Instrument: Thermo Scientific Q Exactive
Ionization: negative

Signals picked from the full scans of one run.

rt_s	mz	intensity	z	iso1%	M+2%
904	721.959	2.4e5	-	-	-
904	504.995	1.3e5	-	-	-
904	717.994	1.2e5	-	-	-
904	746.986	6.2e4	-	-	-
905	669.478	3.5e5	-	-	-
905	792.482	2.6e5	-	-	-
905	198.975	1.6e5	-	-	-
905	305.082	1.5e5	-	-	-
905	833.984	1.5e5	-	-	-
905	292.003	1.5e5	-	-	-
905	621.998	1.3e5	-	-	-
905	140.838	1.2e5	-	-	-
905	587.976	7.8e4	-	-	-
905	938.944	6.3e4	-	-	-
905	587.475	2.3e5	-	-	-
905	813.014	1.7e5	-	-	-
905	874.987	1.5e5	-	-	-
905	681.960	7.5e4	-	-	-
906	919.998	1.3e5	-	-	-
906	878.998	1.1e5	-	-	-
907	628.477	2.5e5	-	-	-
907	647.971	2.1e5	-	-	-
907	262.876	1.3e5	-	-	-
907	99.038	6.7e4	-	-	-
907	534.493	4.0e5	-	-	-
907	833.483	3.2e5	-	-	-
907	715.539	2.9e5	-	-	-
907	299.006	1.8e5	-	-	-
907	149.055	1.7e5	-	-	-
907	534.993	8.3e4	-	-	-
907	961.002	7.1e4	-	-	-
907	171.027	7.0e4	-	-	-
908	874.485	2.6e5	-	-	-
908	956.487	2.2e5	-	-	-
908	494.994	2.0e5	-	-	-
908	710.981	1.8e5	-	-	-
908	968.467	1.3e5	-	-	-
908	822.981	3.2e5	-	-	-
908	82.003	1.7e5	-	-	-
908	140.009	1.7e5	-	-	-
908	223.916	1.2e5	-	-	-
908	386.938	9.4e4	-	-	-
908	364.978	7.1e4	-	-	-
909	280.978	2.8e5	-	-	-
909	885.964	2.6e5	-	-	-
909	141.235	1.9e5	-	-	-
909	942.997	1.6e5	-	-	-
909	927.467	1.5e5	2	156	-
909	800.048	1.3e5	-	-	-
909	140.838	8.1e4	-	-	-
909	783.026	8.1e4	-	-	-
909	845.966	6.6e4	-	-	-
909	122.033	5.4e4	-	-	-
909	98.025	4.3e4	-	-	-
909	224.999	1.5e5	-	-	-
909	681.960	5.6e4	-	-	-
909	328.968	5.0e4	-	-	-
910	860.994	3.8e5	-	-	-
910	967.966	2.2e5	-	-	-
910	605.017	1.6e5	-	-	-
910	826.014	2.1e5	-	-	-
910	305.855	1.9e5	-	-	-
910	751.982	1.6e5	-	-	-
910	199.170	6.9e4	-	-	-
910	956.987	6.7e4	-	-	-
910	74.024	6.3e4	-	-	-
911	554.014	2.4e5	-	-	-
911	554.489	1.5e5	-	-	-
911	636.018	1.4e5	-	-	-
911	265.075	1.4e5	-	-	-
912	673.027	2.8e5	-	-	-
912	362.981	2.8e5	-	-	-
912	157.011	2.4e5	-	-	-
912	785.014	2.1e5	-	-	-
912	304.961	1.5e5	-	-	-
912	512.986	3.4e5	-	-	-
912	140.985	2.8e5	-	-	-
912	209.999	1.7e5	-	-	-
912	141.124	1.5e5	-	-	-
912	140.910	1.4e5	-	-	-
912	715.980	5.6e4	-	-	-
912	72.993	5.4e4	-	-	-
913	412.992	1.6e5	-	-	-
913	143.075	9.4e4	-	-	-
913	129.092	7.2e4	-	-	-
913	920.498	6.9e4	-	-	-
913	493.492	6.1e4	-	-	-
913	659.001	3.7e5	-	-	-
913	471.008	2.7e5	-	-	-
913	837.997	2.1e5	-	-	-
913	755.994	1.6e5	-	-	-
913	886.465	7.6e4	-	-	-
914	851.025	3.8e5	-	-	-
914	82.003	2.6e5	-	-	-
914	987.011	1.8e5	-	-	-
914	238.994	1.6e5	-	-	-
914	470.356	7.1e4	-	-	-
914	140.009	2.0e5	-	-	-
914	563.515	1.7e5	-	-	-
914	669.980	7.7e4	-	-	-
915	974.028	3.1e5	-	-	-
915	662.009	3.0e5	-	-	-
915	785.014	3.0e5	2	67	-
915	757.041	2.8e5	-	-	-
915	429.022	2.8e5	-	-	-
915	628.477	2.2e5	-	-	-
915	728.521	2.0e5	-	-	-
915	813.014	1.6e5	-	-	-
915	717.993	7.3e4	-	-	-
915	921.046	3.7e5	-	-	-
915	718.046	3.3e5	-	-	-
915	128.004	3.1e5	-	-	-
915	576.997	3.0e5	-	-	-
915	710.480	3.0e5	-	-	-
915	717.017	2.2e5	-	-	-
915	305.077	1.7e5	-	-	-
915	587.475	1.7e5	-	-	-
915	526.987	1.6e5	-	-	-
915	203.032	1.5e5	-	-	-
915	304.968	1.3e5	-	-	-
915	105.989	9.4e4	-	-	-
915	375.178	7.5e4	-	-	-
915	305.100	6.3e4	-	-	-
916	698.999	3.7e5	-	-	-
916	636.042	2.6e5	-	-	-
916	255.233	1.8e5	-	-	-
916	996.986	1.5e5	-	-	-
916	534.994	9.5e4	-	-	-
917	915.487	2.6e5	-	-	-
917	945.009	2.2e5	-	-	-
917	141.051	1.9e5	-	-	-
917	305.079	8.0e4	-	-	-
917	563.012	3.0e5	-	-	-
917	456.016	6.3e4	-	-	-
918	305.083	2.2e5	-	-	-
918	306.196	2.0e5	-	-	-
918	343.001	6.4e4	-	-	-
918	308.030	4.3e5	-	-	-
918	823.006	3.2e5	-	-	-
918	744.513	2.4e5	-	-	-
918	701.022	2.2e5	-	-	-
918	703.512	8.3e4	-	-	-
918	93.476	4.6e4	-	-	-
919	144.024	4.3e5	-	-	-
919	82.003	3.0e5	-	-	-
919	867.016	2.6e5	-	-	-
919	101.061	2.5e5	-	-	-
919	115.040	3.0e5	-	-	-
919	155.032	2.5e5	-	-	-
919	892.526	2.2e5	-	-	-
919	621.007	1.9e5	-	-	-
919	388.272	1.8e5	-	-	-
919	949.519	8.2e4	-	-	-
919	121.014	6.3e4	-	-	-
920	604.515	4.0e5	2	41	-
920	905.009	3.4e5	-	-	-
920	897.496	3.3e5	-	-	-
920	985.507	2.8e5	-	-	-
920	616.997	2.7e5	-	-	-
920	305.856	2.1e5	-	-	-
920	691.185	1.9e5	-	-	-
920	224.130	8.3e4	-	-	-
920	85.595	7.6e4	-	-	-
921	699.000	4.1e5	-	-	-
921	955.986	3.2e5	-	-	-
921	781.002	3.2e5	-	-	-
921	826.015	3.0e5	-	-	-
921	963.050	2.9e5	-	-	-
921	908.518	2.2e5	-	-	-
921	82.002	2.1e5	-	-	-
921	292.011	1.8e5	-	-	-
921	282.975	6.1e4	-	-	-
921	636.043	2.9e5	-	-	-
921	223.058	1.8e5	-	-	-
921	387.113	1.5e5	-	-	-
921	197.048	9.1e4	-	-	-
922	551.448	4.4e5	-	-	-
922	662.009	3.5e5	-	-	-
922	577.547	1.5e5	-	-	-
922	744.012	3.8e5	-	-	-
922	633.538	2.7e5	-	-	-
922	140.985	2.5e5	-	-	-
922	140.988	2.2e5	-	-	-
922	444.984	2.0e5	-	-	-
922	224.999	1.7e5	-	-	-
922	141.063	8.7e4	-	-	-
922	141.057	7.4e4	-	-	-
923	741.004	4.0e5	-	-	-
923	769.022	3.9e5	-	-	-
923	82.003	2.2e5	-	-	-
923	715.652	1.8e5	-	-	-
923	140.008	1.8e5	-	-	-
923	374.005	2.4e5	-	-	-
923	879.498	9.9e4	-	-	-
923	113.993	9.3e4	-	-	-
924	616.997	2.7e5	-	-	-
924	908.018	2.1e5	-	-	-
924	504.996	1.9e5	-	-	-
924	944.507	3.8e5	-	-	-
924	632.531	3.0e5	-	-	-
924	619.019	2.9e5	-	-	-
924	974.029	2.7e5	-	-	-
924	714.427	1.9e5	-	-	-
924	851.527	1.8e5	-	-	-
924	867.517	1.7e5	-	-	-
924	374.013	1.7e5	-	-	-
925	537.016	4.3e5	-	-	-
925	633.546	2.8e5	-	-	-
925	674.538	2.6e5	-	-	-
925	757.042	2.5e5	-	-	-
925	158.939	2.3e5	-	-	-
925	874.484	2.2e5	-	-	-
925	715.646	1.9e5	-	-	-
925	470.357	1.0e5	-	-	-
926	703.011	3.3e5	-	-	-
926	632.524	2.8e5	-	-	-
926	826.516	1.9e5	-	-	-
926	292.003	1.7e5	-	-	-
926	728.021	4.3e5	-	-	-
926	550.623	4.1e5	-	-	-
926	563.012	3.9e5	-	-	-
926	837.996	2.3e5	-	-	-
926	744.513	1.9e5	-	-	-
926	755.993	1.7e5	-	-	-
926	949.018	1.5e5	-	-	-
926	505.766	7.4e4	-	-	-
927	921.046	3.9e5	-	-	-
927	813.015	1.9e5	-	-	-
927	364.978	1.7e5	-	-	-
927	833.984	8.6e4	-	-	-
927	731.012	3.0e5	-	-	-
927	636.017	1.5e5	-	-	-
928	649.008	3.6e5	-	-	-
928	769.523	1.8e5	-	-	-
928	494.995	1.6e5	-	-	-
928	800.048	1.4e5	-	-	-
928	223.057	1.2e5	-	-	-
928	92.975	5.7e4	-	-	-
928	636.491	1.4e5	-	-	-
928	942.997	1.4e5	-	-	-
928	143.075	1.1e5	-	-	-
928	554.490	7.3e4	-	-	-
928	125.993	6.4e4	-	-	-
929	534.493	2.6e5	2	51	-
929	140.838	1.5e5	-	-	-
929	224.999	1.4e5	-	-	-
930	553.987	4.2e5	-	-	-
930	698.999	3.0e5	-	-	-
930	512.986	2.9e5	-	-	-
930	740.978	2.7e5	-	-	-
930	616.998	2.7e5	-	-	-
930	669.478	2.5e5	2	49	-
930	803.960	2.5e5	-	-	-
930	576.997	2.5e5	-	-	-
930	904.984	2.3e5	-	-	-
930	238.994	2.1e5	-	-	-
930	833.483	2.1e5	-	-	-
930	511.025	2.0e5	-	-	-
930	82.003	1.8e5	-	-	-
930	721.959	1.8e5	-	-	-
930	688.973	1.7e5	-	-	-
930	967.965	1.7e5	-	-	-
930	672.970	1.7e5	-	-	-
930	595.491	1.7e5	-	-	-
930	587.475	1.4e5	-	-	-
930	590.966	1.4e5	-	-	-
930	299.006	1.4e5	-	-	-
930	845.965	1.4e5	-	-	-
930	404.003	1.2e5	-	-	-
930	113.993	1.2e5	-	-	-
930	426.736	6.9e4	-	-	-
930	331.000	6.3e4	-	-	-
930	97.026	5.9e4	-	-	-
930	770.977	4.5e4	-	-	-
930	545.971	3.7e5	-	-	-
930	635.991	3.4e5	-	-	-
930	470.024	3.2e5	-	-	-
930	628.476	2.8e5	-	-	-
930	822.981	2.7e5	-	-	-
930	885.962	2.6e5	-	-	-
930	647.971	2.3e5	-	-	-
930	140.798	1.9e5	-	-	-
930	802.952	1.4e5	-	-	-
930	343.001	1.3e5	-	-	-
930	442.992	1.2e5	-	-	-
930	676.992	1.0e5	-	-	-
930	365.031	4.3e4	-	-	-
931	658.975	3.0e5	-	-	-
931	606.970	1.5e5	-	-	-
931	345.219	1.4e5	-	-	-
931	149.055	1.2e5	-	-	-
931	318.068	1.1e5	-	-	-
931	141.059	1.1e5	-	-	-
931	140.910	9.5e4	-	-	-
931	754.972	9.3e4	-	-	-
931	554.005	9.3e4	-	-	-
931	411.983	6.4e4	-	-	-
931	782.957	6.0e4	-	-	-
931	546.473	5.7e4	-	-	-
931	868.924	5.5e4	-	-	-
931	524.995	5.3e4	-	-	-
931	360.989	1.9e5	-	-	-
931	884.954	1.5e5	-	-	-
931	375.179	1.4e5	-	-	-
931	181.087	1.4e5	-	-	-
932	307.997	4.2e5	-	-	-
932	598.954	3.7e5	-	-	-
932	236.065	3.0e5	-	-	-
932	140.966	2.9e5	-	-	-
932	472.003	2.7e5	-	-	-
932	504.970	2.2e5	-	-	-
932	565.968	2.0e5	-	-	-
932	638.946	1.1e5	-	-	-
932	267.090	1.0e5	-	-	-
932	203.032	9.3e4	-	-	-
932	513.487	4.9e4	-	-	-
932	180.037	3.2e5	-	-	-
932	197.048	2.5e5	-	-	-
932	201.020	2.4e5	-	-	-
932	180.931	1.4e5	-	-	-
932	576.972	1.3e5	-	-	-
932	183.013	1.3e5	-	-	-
932	524.967	1.3e5	-	-	-
932	292.011	1.0e5	-	-	-
932	720.949	9.9e4	-	-	-
932	381.009	9.5e4	-	-	-
932	704.918	7.7e4	-	-	-
933	516.951	2.0e5	-	-	-
933	185.076	1.4e5	-	-	-
933	265.075	1.4e5	-	-	-
933	117.001	1.0e5	-	-	-
933	283.023	7.2e4	-	-	-
933	101.006	6.9e4	-	-	-
933	138.987	6.3e4	-	-	-
933	120.016	3.9e5	1	16	-
933	166.983	3.3e5	-	-	-
933	260.998	2.1e5	-	-	-
933	118.051	1.7e5	-	-	-
933	99.037	1.2e5	-	-	-
933	137.027	1.1e5	-	-	-
933	215.015	8.7e4	-	-	-
933	494.969	8.6e4	-	-	-
933	123.048	7.4e4	-	-	-
933	245.097	7.1e4	-	-	-
933	137.036	6.7e4	-	-	-
933	157.006	5.7e4	-	-	-
934	114.936	3.1e5	-	-	-
934	352.213	1.3e5	-	-	-
934	227.004	1.2e5	-	-	-
934	186.038	1.2e5	-	-	-
934	155.065	9.1e4	-	-	-
934	101.010	6.9e4	-	-	-
935	352.945	2.2e5	-	-	-
935	100.010	1.7e5	-	-	-
935	104.035	1.7e5	-	-	-
935	156.998	1.2e5	-	-	-
935	180.932	1.1e5	-	-	-
935	98.975	1.0e5	-	-	-
935	387.272	1.0e5	-	-	-
935	451.983	8.3e4	-	-	-
935	262.877	7.3e4	-	-	-
935	141.195	6.9e4	-	-	-
935	344.812	6.6e4	-	-	-
935	74.024	6.5e4	-	-	-
935	118.976	6.5e4	-	-	-
935	347.990	5.0e4	-	-	-
935	71.013	4.7e4	-	-	-
935	77.015	4.5e4	-	-	-
935	116.928	3.9e5	-	-	-
935	147.946	1.4e5	-	-	-
935	235.181	1.0e5	-	-	-
935	258.047	7.8e4	-	-	-
935	622.915	5.7e4	-	-	-
935	168.066	5.6e4	-	-	-
935	166.993	5.3e4	-	-	-
935	183.069	5.1e4	-	-	-
935	141.056	5.1e4	-	-	-
935	145.050	4.9e4	-	-	-
935	93.046	4.7e4	-	-	-
936	196.994	3.8e5	-	-	-
936	227.087	1.4e5	-	-	-
936	76.970	1.3e5	-	-	-
936	149.944	7.4e4	-	-	-
936	313.171	5.6e4	-	-	-
936	72.009	5.0e4	-	-	-
936	556.944	5.0e4	-	-	-
936	786.921	4.6e4	-	-	-
936	257.015	4.5e4	-	-	-
936	197.993	4.3e4	-	-	-
936	73.029	3.9e5	-	-	-
936	305.194	2.5e5	-	-	-
936	104.035	1.5e5	-	-	-
936	98.975	1.2e5	-	-	-
936	278.986	8.5e4	-	-	-
936	196.073	6.7e4	-	-	-
936	147.022	6.0e4	-	-	-
936	183.984	4.0e4	-	-	-
937	116.934	2.7e5	-	-	-
937	154.947	1.9e5	-	-	-
937	258.986	1.4e5	-	-	-
